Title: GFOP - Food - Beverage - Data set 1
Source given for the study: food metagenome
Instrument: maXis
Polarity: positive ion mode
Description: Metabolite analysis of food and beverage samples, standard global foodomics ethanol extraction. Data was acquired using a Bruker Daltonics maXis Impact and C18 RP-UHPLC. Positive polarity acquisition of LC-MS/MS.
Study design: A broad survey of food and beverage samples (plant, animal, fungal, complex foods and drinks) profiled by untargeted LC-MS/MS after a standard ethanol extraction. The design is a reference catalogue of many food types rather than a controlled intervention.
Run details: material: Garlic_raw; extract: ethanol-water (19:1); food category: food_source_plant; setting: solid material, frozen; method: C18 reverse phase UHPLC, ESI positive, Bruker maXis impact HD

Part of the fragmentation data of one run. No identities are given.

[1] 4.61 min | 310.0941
strong (>30%): 207.127 151.064
medium (5-30%): 162.129 239.117 208.130 93.059 236.078
weak (<5%): 172.098 206.118 183.058 152.067 98.062

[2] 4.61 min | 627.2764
strong (>30%): 624.032
medium (5-30%): 625.037 542.012 622.030 623.043 255.214

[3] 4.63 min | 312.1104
strong (>30%): 207.126 151.064
medium (5-30%): 162.128 208.129 152.068 239.118
weak (<5%): 133.055

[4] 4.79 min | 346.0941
strong (>30%): 241.111
medium (5-30%): 131.050 242.114 93.059 273.102 103.056 107.050
weak (<5%): 149.060

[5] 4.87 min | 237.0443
strong (>30%): 113.043 163.026 115.059 131.054
medium (5-30%): 196.007 104.984 81.072 79.057 83.088 132.062 99.027 101.043 82.079 114.045 111.027 97.009 129.040 147.030 179.005 112.036 165.022 164.028

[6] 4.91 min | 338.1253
strong (>30%): 233.142
medium (5-30%): 133.090 265.132 234.144 132.082 187.121
weak (<5%): 113.043 188.133

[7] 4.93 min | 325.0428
strong (>30%): 113.043 145.014
medium (5-30%): 194.995 163.027 99.028 176.987 111.026 143.000 210.994 112.036 161.008 79.058 114.044 130.045 129.038 115.036
weak (<5%): 85.012 102.970 144.006

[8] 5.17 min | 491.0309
strong (>30%): 257.011 111.996
medium (5-30%): 142.960 215.972 259.006 110.988 258.013 185.008
weak (<5%): 308.996

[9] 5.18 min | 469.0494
strong (>30%): 102.968 111.027 145.015
medium (5-30%): 103.975 163.026 73.013 104.964 99.028 67.057
weak (<5%): 79.056 146.018 112.031 120.979 147.011

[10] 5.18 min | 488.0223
strong (>30%): 257.011 111.996
medium (5-30%): 142.960 215.971 110.989 258.013 185.008 267.958
weak (<5%): 290.986 102.969 308.996

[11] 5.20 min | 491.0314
strong (>30%): 257.010 111.997 142.961
medium (5-30%): 258.013 215.973 110.988 259.006 185.008
weak (<5%): 143.962

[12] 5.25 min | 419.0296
strong (>30%): 185.007
medium (5-30%): 216.978 186.009 203.016 257.010 288.983 271.176 377.988 187.004
weak (<5%): 204.021 330.022 184.971
